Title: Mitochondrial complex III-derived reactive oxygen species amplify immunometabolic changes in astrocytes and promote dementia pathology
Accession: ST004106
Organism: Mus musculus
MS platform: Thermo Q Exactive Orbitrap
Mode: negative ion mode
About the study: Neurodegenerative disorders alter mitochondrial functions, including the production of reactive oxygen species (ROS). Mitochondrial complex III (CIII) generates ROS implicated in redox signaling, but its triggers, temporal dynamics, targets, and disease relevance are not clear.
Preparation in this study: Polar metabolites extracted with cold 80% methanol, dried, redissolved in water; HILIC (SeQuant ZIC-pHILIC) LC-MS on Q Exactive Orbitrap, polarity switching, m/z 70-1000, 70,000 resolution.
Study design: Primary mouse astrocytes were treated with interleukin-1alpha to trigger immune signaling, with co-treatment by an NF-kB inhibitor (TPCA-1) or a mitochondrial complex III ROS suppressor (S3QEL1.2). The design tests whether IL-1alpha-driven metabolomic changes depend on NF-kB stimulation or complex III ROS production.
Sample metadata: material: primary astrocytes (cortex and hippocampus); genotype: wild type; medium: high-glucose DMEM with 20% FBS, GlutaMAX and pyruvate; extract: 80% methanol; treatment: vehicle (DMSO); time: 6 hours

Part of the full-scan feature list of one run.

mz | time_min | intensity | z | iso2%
393.228 | 1.89 | 6.5e4 | - | -
297.279 | 1.89 | 5.9e4 | - | -
834.527 | 1.89 | 5.1e4 | - | -
473.218 | 1.89 | 4.4e4 | - | -
307.264 | 1.91 | 1.6e5 | - | -
321.173 | 1.91 | 1.0e5 | - | -
354.247 | 1.91 | 7.6e4 | - | -
458.239 | 1.91 | 6.9e4 | - | -
810.528 | 1.91 | 6.6e4 | - | -
762.583 | 1.91 | 5.5e4 | - | -
759.564 | 1.91 | 4.7e4 | - | -
341.269 | 1.91 | 4.6e4 | - | -
112.015 | 1.93 | 2.8e5 | - | -
301.217 | 1.93 | 1.6e5 | - | -
92.033 | 1.93 | 7.1e4 | - | -
411.238 | 1.93 | 6.6e4 | - | -
89.014 | 1.93 | 6.0e4 | - | -
99.028 | 1.93 | 5.8e4 | - | -
176.035 | 1.93 | 5.0e4 | - | -
130.014 | 1.93 | 4.6e4 | - | -
269.248 | 1.95 | 4.8e5 | 1 | -
211.134 | 1.95 | 1.6e5 | - | -
272.119 | 1.95 | 1.1e5 | - | -
836.543 | 1.95 | 5.8e4 | - | -
277.217 | 1.97 | 1.8e5 | - | -
255.219 | 1.97 | 9.6e4 | - | -
202.073 | 1.99 | 4.7e5 | - | -
186.078 | 1.99 | 4.7e5 | - | -
144.056 | 1.99 | 4.7e5 | - | -
146.072 | 1.99 | 4.5e5 | - | -
172.063 | 1.99 | 4.5e5 | - | -
149.047 | 1.99 | 4.4e5 | - | -
200.094 | 1.99 | 4.2e5 | - | -
127.051 | 1.99 | 4.1e5 | - | -
160.063 | 1.99 | 4.1e5 | - | -
198.078 | 1.99 | 4.0e5 | - | -
225.089 | 1.99 | 3.7e5 | - | -
139.051 | 1.99 | 3.7e5 | - | -
178.062 | 1.99 | 3.7e5 | - | -
180.078 | 1.99 | 3.6e5 | - | -
121.041 | 1.99 | 3.6e5 | - | -
81.046 | 1.99 | 3.6e5 | - | -
216.089 | 1.99 | 3.5e5 | - | -
166.062 | 1.99 | 3.5e5 | - | -
135.056 | 1.99 | 3.3e5 | - | -
190.073 | 1.99 | 3.3e5 | - | -
154.062 | 1.99 | 3.2e5 | - | -
205.073 | 1.99 | 3.2e5 | - | -
174.078 | 1.99 | 3.2e5 | - | -
187.062 | 1.99 | 3.1e5 | - | -
204.089 | 1.99 | 2.9e5 | - | -
213.089 | 1.99 | 2.9e5 | - | -
201.089 | 1.99 | 2.8e5 | - | -
164.083 | 1.99 | 2.8e5 | - | -
133.041 | 1.99 | 2.7e5 | - | -
165.078 | 1.99 | 2.7e5 | - | -
193.073 | 1.99 | 2.6e5 | - | -
184.062 | 1.99 | 2.6e5 | - | -
141.067 | 1.99 | 2.6e5 | - | -
185.083 | 1.99 | 2.6e5 | - | -
179.057 | 1.99 | 2.6e5 | - | -
115.051 | 1.99 | 2.6e5 | - | -
160.051 | 1.99 | 2.4e5 | - | -
192.089 | 1.99 | 2.4e5 | - | -
140.046 | 1.99 | 2.3e5 | - | -
259.111 | 1.99 | 2.3e5 | 1 | -
191.094 | 1.99 | 2.3e5 | - | -
152.046 | 1.99 | 2.3e5 | - | -
243.100 | 1.99 | 2.2e5 | - | -
203.094 | 1.99 | 2.2e5 | - | -
174.067 | 1.99 | 2.2e5 | - | -
137.047 | 1.99 | 2.2e5 | - | -
214.073 | 1.99 | 2.2e5 | - | -
151.051 | 1.99 | 2.1e5 | - | -
151.062 | 1.99 | 2.0e5 | - | -
116.025 | 1.99 | 2.0e5 | - | -
176.083 | 1.99 | 2.0e5 | - | -
219.088 | 1.99 | 1.9e5 | - | -
164.046 | 1.99 | 1.9e5 | - | -
239.105 | 1.99 | 1.9e5 | - | -
230.104 | 1.99 | 1.9e5 | - | -
217.084 | 1.99 | 1.9e5 | - | -
178.073 | 1.99 | 1.9e5 | - | -
254.116 | 1.99 | 1.8e5 | - | -
210.078 | 1.99 | 1.8e5 | - | -
228.089 | 1.99 | 1.7e5 | - | -
207.088 | 1.99 | 1.7e5 | - | -
191.057 | 1.99 | 1.7e5 | - | -
119.025 | 1.99 | 1.7e5 | - | -
255.100 | 1.99 | 1.6e5 | - | -
137.072 | 1.99 | 1.6e5 | - | -
173.047 | 1.99 | 1.6e5 | - | -
257.115 | 1.99 | 1.5e5 | - | -
211.073 | 1.99 | 1.5e5 | - | -
138.031 | 1.99 | 1.5e5 | - | -
169.062 | 1.99 | 1.5e5 | - | -
164.057 | 1.99 | 1.4e5 | - | -
183.067 | 1.99 | 1.4e5 | - | -
117.046 | 1.99 | 1.4e5 | - | -
146.036 | 1.99 | 1.4e5 | - | -
226.084 | 1.99 | 1.4e5 | - | -
156.057 | 1.99 | 1.4e5 | - | -
119.061 | 1.99 | 1.4e5 | - | -
241.084 | 1.99 | 1.4e5 | - | -
231.100 | 1.99 | 1.4e5 | - | -
214.110 | 1.99 | 1.4e5 | - | -
229.084 | 1.99 | 1.3e5 | - | -
246.099 | 1.99 | 1.3e5 | - | -
220.084 | 1.99 | 1.3e5 | - | -
84.028 | 1.99 | 1.3e5 | - | -
200.057 | 1.99 | 1.3e5 | - | -
215.093 | 1.99 | 1.3e5 | - | -
227.105 | 1.99 | 1.3e5 | - | -
176.094 | 1.99 | 1.3e5 | - | -
139.062 | 1.99 | 1.2e5 | - | -
169.052 | 1.99 | 1.2e5 | - | -
232.084 | 1.99 | 1.2e5 | - | -
223.073 | 1.99 | 1.2e5 | - | -
126.067 | 1.99 | 1.2e5 | - | -
176.057 | 1.99 | 1.1e5 | - | -
221.104 | 1.99 | 1.1e5 | - | -
237.089 | 1.99 | 1.1e5 | - | -
98.036 | 1.99 | 1.1e5 | - | -
164.094 | 1.99 | 1.1e5 | - | -
181.073 | 1.99 | 1.1e5 | - | -
240.100 | 1.99 | 1.1e5 | - | -
112.051 | 1.99 | 1.1e5 | - | -
234.099 | 1.99 | 1.1e5 | - | -
224.094 | 1.99 | 1.1e5 | - | -
217.073 | 1.99 | 1.0e5 | - | -
179.094 | 1.99 | 1.0e5 | - | -
240.089 | 1.99 | 1.0e5 | - | -
137.083 | 1.99 | 1.0e5 | - | -
210.088 | 1.99 | 1.0e5 | - | -
267.099 | 1.99 | 1.0e5 | - | -
196.062 | 1.99 | 9.9e4 | - | -
206.104 | 1.99 | 9.7e4 | - | -
242.104 | 1.99 | 9.7e4 | - | -
231.088 | 1.99 | 9.6e4 | - | -
203.057 | 1.99 | 9.6e4 | - | -
197.083 | 1.99 | 9.6e4 | - | -
142.041 | 1.99 | 9.6e4 | - | -
190.062 | 1.99 | 9.5e4 | - | -
218.068 | 1.99 | 9.3e4 | - | -
125.046 | 1.99 | 8.9e4 | - | -
269.115 | 1.99 | 8.8e4 | - | -
244.083 | 1.99 | 8.8e4 | - | -
253.120 | 1.99 | 8.6e4 | - | -
167.057 | 1.99 | 8.6e4 | - | -
245.115 | 1.99 | 8.6e4 | - | -
270.110 | 1.99 | 8.4e4 | - | -
233.104 | 1.99 | 8.4e4 | - | -
206.068 | 1.99 | 8.4e4 | - | -
282.110 | 1.99 | 8.2e4 | - | -
226.073 | 1.99 | 7.9e4 | - | -
182.093 | 1.99 | 7.9e4 | - | -
146.047 | 1.99 | 7.8e4 | - | -
266.116 | 1.99 | 7.8e4 | - | -
172.051 | 1.99 | 7.7e4 | - | -
258.099 | 1.99 | 7.7e4 | - | -
251.105 | 1.99 | 7.7e4 | - | -
223.083 | 1.99 | 7.6e4 | - | -
199.062 | 1.99 | 7.6e4 | - | -
176.046 | 1.99 | 7.5e4 | - | -
228.100 | 1.99 | 6.9e4 | - | -
248.115 | 1.99 | 6.9e4 | - | -
195.088 | 1.99 | 6.8e4 | - | -
213.078 | 1.99 | 6.8e4 | - | -
264.100 | 1.99 | 6.6e4 | - | -
180.041 | 1.99 | 6.5e4 | - | -
183.077 | 1.99 | 6.5e4 | - | -
182.057 | 1.99 | 6.4e4 | - | -
319.227 | 1.99 | 6.4e4 | - | -
153.078 | 1.99 | 5.5e4 | - | -
153.055 | 1.99 | 4.8e4 | - | -
110.036 | 2.01 | 4.4e5 | - | -
107.025 | 2.01 | 3.0e5 | - | -
215.105 | 2.01 | 3.0e5 | - | -
161.083 | 2.01 | 2.7e5 | - | -
162.078 | 2.01 | 2.6e5 | - | -
201.078 | 2.01 | 2.3e5 | - | -
111.056 | 2.01 | 2.2e5 | - | -
149.083 | 2.01 | 2.1e5 | - | -
123.067 | 2.01 | 2.0e5 | - | -
188.094 | 2.01 | 1.9e5 | - | -
212.094 | 2.01 | 1.9e5 | - | -
307.145 | 2.01 | 1.9e5 | - | -
168.078 | 2.01 | 1.8e5 | - | -
199.073 | 2.01 | 1.8e5 | - | -
104.025 | 2.01 | 1.7e5 | - | -
218.104 | 2.01 | 1.6e5 | - | -
94.041 | 2.01 | 1.5e5 | - | -
108.020 | 2.01 | 1.4e5 | - | -
152.083 | 2.01 | 1.3e5 | - | -
158.072 | 2.01 | 1.2e5 | - | -
79.030 | 2.01 | 1.1e5 | - | -
188.057 | 2.01 | 1.0e5 | - | -
80.025 | 2.01 | 9.1e4 | - | -
252.100 | 2.01 | 8.8e4 | - | -
96.057 | 2.01 | 7.7e4 | - | -
